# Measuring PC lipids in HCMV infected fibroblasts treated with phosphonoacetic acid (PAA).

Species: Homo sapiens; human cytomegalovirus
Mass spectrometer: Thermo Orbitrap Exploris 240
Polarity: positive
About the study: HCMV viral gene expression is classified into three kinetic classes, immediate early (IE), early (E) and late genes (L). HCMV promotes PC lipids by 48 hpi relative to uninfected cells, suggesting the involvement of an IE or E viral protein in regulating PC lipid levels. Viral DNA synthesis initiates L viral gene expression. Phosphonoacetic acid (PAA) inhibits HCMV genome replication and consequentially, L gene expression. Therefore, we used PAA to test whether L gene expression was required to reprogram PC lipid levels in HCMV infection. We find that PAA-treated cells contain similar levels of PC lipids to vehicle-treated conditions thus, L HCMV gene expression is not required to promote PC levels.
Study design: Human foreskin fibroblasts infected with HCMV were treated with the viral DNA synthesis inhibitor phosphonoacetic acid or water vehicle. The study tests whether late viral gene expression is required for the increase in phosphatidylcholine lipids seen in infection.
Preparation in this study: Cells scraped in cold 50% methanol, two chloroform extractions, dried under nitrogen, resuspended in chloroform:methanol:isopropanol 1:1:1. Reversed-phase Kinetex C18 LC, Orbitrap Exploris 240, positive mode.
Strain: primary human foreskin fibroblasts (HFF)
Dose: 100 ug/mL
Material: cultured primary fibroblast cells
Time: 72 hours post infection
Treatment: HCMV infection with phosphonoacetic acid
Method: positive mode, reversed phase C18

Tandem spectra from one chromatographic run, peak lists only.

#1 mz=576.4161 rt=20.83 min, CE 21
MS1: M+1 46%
{"masses": [73.0934, 88.1121, 102.1278, 188.9030, 576.4159],
 "heights": [13.8, 100.0, 57.0, 15.9, 44.0]}

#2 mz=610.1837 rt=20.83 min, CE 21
{"masses": [74.0966, 123.8891, 140.0134, 182.9258, 221.0846, 239.0943, 327.6990, 342.9696, 355.0695, 537.5331, 610.1849],
 "heights": [17.0, 11.5, 11.2, 9.5, 13.3, 11.0, 10.5, 12.6, 71.1, 12.0, 100.0]}

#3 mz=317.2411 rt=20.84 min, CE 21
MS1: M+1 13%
{"masses": [54.0474, 96.8769, 102.1277, 134.8749],
 "heights": [7.7, 6.8, 100.0, 7.6]}

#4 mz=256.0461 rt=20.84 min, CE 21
{"masses": [88.0757, 125.1073, 194.0092, 256.0460],
 "heights": [9.4, 8.7, 66.7, 100.0]}

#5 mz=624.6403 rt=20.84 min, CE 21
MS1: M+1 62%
{"masses": [71.0302, 88.1120, 89.0916, 89.1155, 133.8869, 169.0259, 174.0521, 239.0957, 241.9966, 396.9094, 513.2538, 520.4863, 566.5685, 603.0382],
 "heights": [13.9, 100.0, 13.8, 19.6, 13.9, 14.2, 15.2, 18.8, 14.7, 13.2, 30.7, 15.4, 19.0, 15.7]}

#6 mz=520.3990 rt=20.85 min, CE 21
{"masses": [102.1277, 108.0849, 164.8792, 352.9416, 470.5334],
 "heights": [100.0, 66.2, 75.0, 68.5, 73.1]}

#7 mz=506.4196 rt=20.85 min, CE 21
{"masses": [71.0469, 100.9017, 116.1070, 286.9343, 394.9853],
 "heights": [58.0, 58.8, 100.0, 70.8, 64.3]}

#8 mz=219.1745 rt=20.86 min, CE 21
{"masses": [112.0682, 115.9038, 203.0850, 219.1742],
 "heights": [2.0, 2.6, 9.7, 100.0]}

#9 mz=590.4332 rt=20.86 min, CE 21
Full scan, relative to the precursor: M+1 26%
{"masses": [102.1276, 162.2011, 180.8062, 330.8437, 380.2754, 386.7007, 389.8373, 419.9198, 558.9354, 590.4299],
 "heights": [100.0, 14.7, 16.0, 31.9, 14.3, 13.7, 12.9, 13.0, 15.6, 24.7]}

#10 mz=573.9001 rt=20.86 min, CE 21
{"masses": [78.9344, 140.9396, 165.8829, 359.2753, 378.2946],
 "heights": [66.2, 91.5, 76.7, 87.2, 100.0]}

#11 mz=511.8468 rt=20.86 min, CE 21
{"masses": [61.9935, 69.8883, 88.0415, 89.0595, 133.0861, 134.9545, 148.0475, 180.0735, 202.0897, 261.7355, 327.2004, 452.3501],
 "heights": [41.0, 45.1, 38.8, 55.2, 61.9, 40.0, 38.7, 39.0, 60.1, 48.9, 100.0, 47.5]}

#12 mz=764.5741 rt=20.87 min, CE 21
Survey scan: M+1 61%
{"masses": [102.1277, 764.5741],
 "heights": [100.0, 34.7]}
